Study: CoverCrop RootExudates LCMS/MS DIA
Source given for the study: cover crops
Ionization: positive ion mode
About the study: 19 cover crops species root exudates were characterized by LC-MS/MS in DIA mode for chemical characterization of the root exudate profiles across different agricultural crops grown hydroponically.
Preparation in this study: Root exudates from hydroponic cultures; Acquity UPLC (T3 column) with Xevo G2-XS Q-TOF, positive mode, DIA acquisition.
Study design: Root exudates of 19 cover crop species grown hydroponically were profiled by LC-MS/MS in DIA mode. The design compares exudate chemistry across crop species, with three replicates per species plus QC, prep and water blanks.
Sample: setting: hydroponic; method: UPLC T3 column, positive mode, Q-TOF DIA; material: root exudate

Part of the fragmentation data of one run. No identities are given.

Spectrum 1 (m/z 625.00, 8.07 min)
177.1274 = 62; 205.1227 = 74; 265.1436 = 52; 268.2639 = 224; 269.2676 = 40
300.2896 = 42; 343.1881 = 185; 411.1992 = 999; 412.2026 = 214; 563.3762 = 46

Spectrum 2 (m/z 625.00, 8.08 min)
177.1276 = 65; 205.1228 = 78; 265.1438 = 56; 268.2640 = 209; 269.2672 = 37
343.1883 = 161; 411.1994 = 999; 411.4044 = 41; 412.2026 = 223; 563.3765 = 33

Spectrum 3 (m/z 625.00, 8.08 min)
177.1272 = 66; 205.1227 = 79; 265.1437 = 57; 268.2642 = 178; 269.2671 = 30
343.1883 = 123; 411.1996 = 999; 411.4043 = 42; 412.2027 = 229; 413.2051 = 33

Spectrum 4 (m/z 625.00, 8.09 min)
177.1274 = 54; 205.1225 = 64; 265.1438 = 46; 268.2637 = 107; 343.1881 = 80
411.1989 = 999; 412.2047 = 187

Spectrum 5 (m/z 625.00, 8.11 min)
84.9598 = 49; 201.0471 = 52; 242.2851 = 49; 279.0933 = 54; 387.1576 = 50
409.1841 = 63; 411.1991 = 999; 412.2028 = 191; 412.2962 = 48; 563.3771 = 49

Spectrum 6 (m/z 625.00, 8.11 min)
84.9598 = 76; 201.0471 = 70; 242.2850 = 70; 279.0938 = 71; 387.1588 = 69
409.1839 = 101; 411.1992 = 999; 412.2025 = 201; 412.2963 = 62; 563.3755 = 77

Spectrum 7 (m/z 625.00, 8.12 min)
84.9602 = 117; 201.0466 = 101; 265.1072 = 97; 279.0939 = 103; 387.1584 = 81
409.1842 = 148; 411.1993 = 999; 412.2027 = 201; 561.3595 = 103; 563.3753 = 101

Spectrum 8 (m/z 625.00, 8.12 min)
84.9598 = 136; 201.0472 = 125; 265.1077 = 150; 279.0933 = 128; 401.1735 = 111
409.1841 = 161; 411.1992 = 999; 412.2023 = 197; 561.3603 = 135; 563.3759 = 133

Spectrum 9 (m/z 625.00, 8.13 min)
84.9601 = 145; 201.0466 = 135; 265.1076 = 153; 279.0935 = 134; 401.1725 = 203
409.1840 = 143; 411.1988 = 999; 412.2023 = 191; 561.3605 = 128; 563.3757 = 133

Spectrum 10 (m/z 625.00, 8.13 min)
84.9596 = 93; 201.0468 = 81; 265.1074 = 108; 279.0934 = 89; 401.1729 = 210
409.1840 = 97; 411.1989 = 999; 412.2028 = 202; 561.3605 = 90; 563.3759 = 82

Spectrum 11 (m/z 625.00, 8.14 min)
84.9596 = 63; 201.0471 = 63; 265.1074 = 70; 279.0934 = 73; 401.1721 = 178
409.1831 = 58; 411.1986 = 999; 412.2023 = 197; 561.3596 = 63; 563.3757 = 60

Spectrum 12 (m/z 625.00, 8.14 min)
84.9599 = 56; 201.0473 = 48; 205.1228 = 46; 265.1076 = 50; 279.0935 = 49
401.1726 = 138; 409.1843 = 51; 411.1993 = 999; 412.2032 = 196; 563.3760 = 50

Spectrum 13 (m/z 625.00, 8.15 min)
84.9597 = 46; 201.0471 = 48; 205.1228 = 46; 279.0932 = 48; 401.1720 = 90
409.1819 = 43; 411.1988 = 999; 412.2024 = 195; 561.3610 = 41; 563.3757 = 39

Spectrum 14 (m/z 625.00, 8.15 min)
84.9600 = 46; 201.0466 = 40; 205.1222 = 36; 265.1081 = 36; 279.0941 = 44
401.1727 = 63; 409.1834 = 39; 411.1988 = 999; 412.2021 = 191; 561.3603 = 36

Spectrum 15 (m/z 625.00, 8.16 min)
84.9598 = 46; 201.0466 = 43; 265.1083 = 39; 279.0945 = 46; 401.1727 = 35
409.1837 = 36; 411.1991 = 999; 412.2029 = 207; 561.3614 = 39; 563.3759 = 37

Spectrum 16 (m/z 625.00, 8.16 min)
84.9602 = 60; 201.0470 = 54; 265.1070 = 41; 279.0937 = 56; 365.2202 = 56
409.1832 = 41; 411.1989 = 999; 412.2027 = 198; 415.1740 = 37; 561.3596 = 39

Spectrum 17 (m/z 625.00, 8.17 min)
84.9599 = 65; 201.0473 = 56; 265.1077 = 40; 279.0938 = 57; 365.2203 = 80
411.1993 = 999; 412.2027 = 200; 415.1741 = 45; 561.3599 = 42; 563.3750 = 45

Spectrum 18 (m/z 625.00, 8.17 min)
84.9597 = 74; 191.1075 = 43; 201.0472 = 68; 279.0943 = 68; 335.2196 = 45
365.2199 = 101; 411.1991 = 999; 412.2026 = 188; 415.1725 = 44; 423.1996 = 49

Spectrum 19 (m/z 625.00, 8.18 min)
84.9598 = 80; 201.0474 = 65; 265.1078 = 47; 279.0942 = 75; 335.2195 = 49
365.2208 = 114; 401.1730 = 53; 411.1993 = 999; 412.2030 = 194; 423.2002 = 55

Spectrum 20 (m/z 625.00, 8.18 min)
84.9602 = 109; 201.0470 = 100; 265.1068 = 56; 279.0943 = 98; 335.2193 = 57
365.2196 = 123; 401.1726 = 159; 411.1992 = 999; 412.2030 = 194; 423.1993 = 66

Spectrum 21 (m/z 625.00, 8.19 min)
84.9602 = 114; 201.0466 = 110; 265.1076 = 74; 279.0941 = 106; 365.2200 = 118
401.1729 = 372; 402.1773 = 85; 411.1993 = 999; 412.2028 = 193; 423.1987 = 99

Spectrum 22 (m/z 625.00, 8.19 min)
84.9601 = 149; 201.0470 = 155; 279.0947 = 124; 355.1885 = 95; 365.2214 = 102
401.1732 = 708; 402.1765 = 163; 411.1992 = 999; 412.2025 = 194; 423.1992 = 121

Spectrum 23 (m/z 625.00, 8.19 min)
84.9598 = 146; 91.0544 = 101; 201.0470 = 128; 279.0953 = 148; 327.1940 = 99
401.1727 = 999; 402.1765 = 236; 411.1996 = 922; 412.2021 = 163; 423.1990 = 126

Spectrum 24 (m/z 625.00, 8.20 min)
84.9600 = 114; 91.0545 = 119; 201.0470 = 114; 279.0944 = 114; 304.3000 = 144
327.1941 = 100; 401.1727 = 999; 402.1762 = 235; 411.1991 = 731; 412.2031 = 143

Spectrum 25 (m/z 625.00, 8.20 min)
84.9601 = 128; 91.0544 = 175; 201.0462 = 105; 212.2377 = 111; 279.0938 = 108
304.3008 = 248; 401.1722 = 999; 402.1760 = 247; 411.1992 = 716; 412.2032 = 139

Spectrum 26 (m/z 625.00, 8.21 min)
84.9602 = 132; 91.0546 = 207; 201.0471 = 122; 212.2381 = 160; 279.0943 = 123
304.3005 = 325; 401.1727 = 999; 402.1766 = 230; 411.1993 = 817; 412.2032 = 171

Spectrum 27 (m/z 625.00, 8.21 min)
84.9601 = 140; 91.0545 = 230; 201.0474 = 125; 212.2378 = 174; 279.0943 = 132
304.3007 = 341; 401.1725 = 890; 402.1765 = 228; 411.1990 = 999; 412.2023 = 189

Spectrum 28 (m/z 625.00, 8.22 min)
84.9598 = 128; 91.0545 = 175; 279.0938 = 128; 304.3002 = 254; 339.1880 = 190
371.1833 = 120; 401.1724 = 630; 402.1764 = 157; 411.1989 = 999; 412.2028 = 202

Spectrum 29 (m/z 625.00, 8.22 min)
84.9600 = 117; 91.0543 = 121; 201.0465 = 102; 279.0937 = 113; 304.3007 = 145
337.1056 = 325; 339.1881 = 292; 401.1723 = 436; 411.1992 = 999; 412.2031 = 207

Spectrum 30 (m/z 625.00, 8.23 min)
84.9600 = 105; 105.0340 = 116; 201.0472 = 113; 279.0942 = 108; 337.1052 = 866
338.1092 = 171; 339.1871 = 404; 401.1725 = 380; 411.1993 = 999; 412.2021 = 190

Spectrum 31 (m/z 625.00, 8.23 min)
77.0385 = 90; 105.0339 = 141; 149.0606 = 67; 279.0937 = 59; 337.1051 = 999
338.1085 = 189; 339.1863 = 283; 401.1725 = 193; 411.1992 = 539; 412.2030 = 104

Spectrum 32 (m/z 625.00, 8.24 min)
77.0389 = 107; 105.0339 = 175; 149.0601 = 72; 160.9911 = 47; 337.1049 = 999
338.1085 = 199; 339.1853 = 180; 401.1725 = 96; 411.1990 = 302; 412.2025 = 56

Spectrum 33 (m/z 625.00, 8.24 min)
77.0389 = 136; 105.0338 = 220; 149.0601 = 89; 160.9912 = 56; 327.1937 = 42
337.1054 = 999; 338.1086 = 222; 339.1852 = 128; 401.1726 = 58; 411.1993 = 199

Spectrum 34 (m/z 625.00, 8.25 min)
77.0389 = 162; 105.0339 = 267; 149.0601 = 109; 160.9909 = 73; 327.1938 = 43
337.1058 = 999; 337.2911 = 42; 338.1088 = 239; 339.1844 = 92; 411.1999 = 150

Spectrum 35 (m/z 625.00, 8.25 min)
77.0389 = 188; 105.0338 = 309; 149.0600 = 121; 160.9913 = 78; 327.1930 = 41
337.1056 = 999; 337.2906 = 44; 338.1083 = 256; 339.1836 = 63; 411.1994 = 124

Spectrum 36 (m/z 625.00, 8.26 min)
77.0389 = 195; 105.0337 = 316; 149.0600 = 127; 160.9912 = 79; 337.1057 = 999
337.2905 = 45; 338.1083 = 252; 339.1828 = 39; 399.0746 = 35; 411.1992 = 120

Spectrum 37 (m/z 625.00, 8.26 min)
77.0389 = 179; 105.0337 = 300; 149.0599 = 120; 160.9911 = 76; 337.1057 = 999
337.2906 = 44; 338.1082 = 244; 339.1113 = 30; 399.0750 = 34; 411.1993 = 132

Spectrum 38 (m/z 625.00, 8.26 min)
77.0389 = 154; 105.0338 = 260; 149.0601 = 103; 160.9913 = 68; 313.1778 = 39
337.1058 = 999; 337.2910 = 41; 338.1087 = 234; 401.1732 = 64; 411.1997 = 150

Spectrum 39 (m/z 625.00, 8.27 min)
77.0388 = 129; 105.0340 = 216; 149.0601 = 85; 160.9912 = 53; 208.1702 = 50
313.1779 = 48; 337.1057 = 999; 338.1088 = 205; 401.1730 = 123; 411.1999 = 173

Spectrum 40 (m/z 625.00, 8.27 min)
77.0389 = 104; 105.0339 = 167; 149.0598 = 64; 208.1698 = 76; 288.1598 = 70
337.1052 = 999; 338.1088 = 195; 339.1802 = 62; 401.1729 = 228; 411.1993 = 191

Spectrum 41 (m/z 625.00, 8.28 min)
77.0390 = 85; 105.0338 = 141; 208.1704 = 108; 288.1604 = 149; 337.1052 = 999
338.1090 = 181; 339.1798 = 127; 401.1731 = 415; 402.1769 = 100; 411.1996 = 236

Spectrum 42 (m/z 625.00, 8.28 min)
105.0339 = 134; 208.1700 = 154; 288.1602 = 358; 337.1057 = 999; 338.1092 = 167
339.1800 = 290; 370.2371 = 116; 401.1729 = 745; 402.1766 = 179; 411.1999 = 300

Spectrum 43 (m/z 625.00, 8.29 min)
84.9597 = 177; 201.0471 = 161; 279.0941 = 168; 288.1597 = 660; 337.1052 = 807
339.1799 = 500; 370.2368 = 206; 401.1725 = 999; 402.1764 = 235; 411.1994 = 404

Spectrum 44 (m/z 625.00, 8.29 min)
84.9599 = 247; 201.0461 = 245; 279.0936 = 258; 288.1600 = 848; 337.1058 = 511
339.1795 = 641; 370.2377 = 286; 401.1728 = 999; 411.1992 = 555; 497.2360 = 275

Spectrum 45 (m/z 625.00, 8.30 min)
84.9604 = 414; 201.0471 = 378; 279.0937 = 415; 288.1595 = 999; 337.1053 = 457
339.1801 = 879; 401.1730 = 871; 411.1992 = 980; 485.2522 = 409; 497.2368 = 573

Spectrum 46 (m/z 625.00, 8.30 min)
84.9601 = 326; 201.0474 = 344; 210.0863 = 254; 279.0939 = 320; 288.1597 = 594
339.1800 = 540; 401.1724 = 334; 411.1997 = 999; 485.2531 = 387; 497.2373 = 520

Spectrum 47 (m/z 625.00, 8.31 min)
84.9599 = 277; 201.0466 = 270; 210.0867 = 238; 279.0938 = 279; 288.1602 = 333
339.1803 = 410; 411.1993 = 999; 412.2033 = 182; 485.2510 = 372; 497.2355 = 447

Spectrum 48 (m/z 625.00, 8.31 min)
84.9595 = 317; 201.0468 = 306; 210.0863 = 244; 279.0943 = 298; 288.1597 = 178
339.1819 = 377; 411.1997 = 999; 412.2032 = 197; 485.2509 = 281; 497.2358 = 551

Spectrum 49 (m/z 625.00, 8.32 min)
84.9601 = 378; 201.0464 = 313; 210.0875 = 283; 279.0943 = 346; 339.1852 = 413
359.2194 = 251; 363.1732 = 223; 411.1997 = 999; 485.2508 = 228; 497.2369 = 597

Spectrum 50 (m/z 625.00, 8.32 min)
84.9600 = 457; 201.0471 = 437; 210.0871 = 356; 279.0940 = 461; 339.1887 = 470
359.2199 = 356; 387.3001 = 246; 411.1999 = 999; 417.2830 = 265; 497.2371 = 693

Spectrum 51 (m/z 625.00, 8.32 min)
84.9602 = 515; 201.0472 = 429; 210.0873 = 402; 279.0952 = 519; 339.1899 = 524
359.2197 = 602; 363.1725 = 248; 411.1993 = 999; 417.2815 = 407; 497.2358 = 846

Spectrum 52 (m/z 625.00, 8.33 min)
84.9601 = 594; 201.0459 = 633; 210.0868 = 507; 279.0938 = 654; 339.1917 = 608
359.2192 = 779; 381.1322 = 374; 411.1998 = 919; 417.2826 = 515; 497.2354 = 999

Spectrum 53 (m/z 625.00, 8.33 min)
84.9598 = 620; 201.0477 = 618; 210.0878 = 467; 279.0935 = 733; 339.1905 = 466
359.2193 = 750; 381.1313 = 637; 411.1997 = 744; 497.2354 = 999; 617.3303 = 407

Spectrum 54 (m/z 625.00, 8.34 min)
84.9598 = 549; 201.0470 = 544; 210.0871 = 475; 279.0938 = 519; 339.1906 = 378
359.2205 = 650; 381.1309 = 903; 411.1998 = 458; 497.2353 = 999; 617.3304 = 415

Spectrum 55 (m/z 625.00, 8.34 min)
84.9604 = 427; 201.0468 = 338; 210.0875 = 468; 265.1083 = 306; 279.0944 = 416
359.2191 = 356; 381.1311 = 999; 411.2010 = 300; 497.2364 = 930; 529.2770 = 282

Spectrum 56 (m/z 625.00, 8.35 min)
84.9600 = 316; 201.0465 = 315; 210.0871 = 503; 265.1072 = 250; 279.0940 = 325
381.1307 = 916; 411.1996 = 223; 497.2358 = 999; 498.2387 = 223; 529.2775 = 389

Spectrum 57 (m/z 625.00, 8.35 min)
84.9602 = 279; 201.0466 = 260; 210.0867 = 498; 265.1079 = 209; 279.0942 = 269
327.1697 = 364; 381.1320 = 692; 497.2371 = 999; 498.2417 = 247; 529.2776 = 484

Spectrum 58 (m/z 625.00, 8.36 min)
84.9600 = 232; 201.0465 = 229; 210.0864 = 459; 279.0950 = 273; 327.1687 = 618
339.1806 = 231; 381.1311 = 468; 497.2363 = 999; 498.2397 = 222; 529.2765 = 440

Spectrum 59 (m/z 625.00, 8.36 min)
84.9600 = 221; 201.0473 = 220; 210.0868 = 407; 279.0935 = 222; 327.1683 = 999
339.1810 = 241; 359.2199 = 275; 381.1309 = 285; 497.2363 = 912; 529.2778 = 404

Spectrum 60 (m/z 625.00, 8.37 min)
84.9600 = 146; 201.0468 = 137; 210.0865 = 229; 279.0938 = 146; 327.1686 = 999
328.1722 = 180; 339.1819 = 208; 359.2194 = 273; 497.2360 = 586; 529.2778 = 213
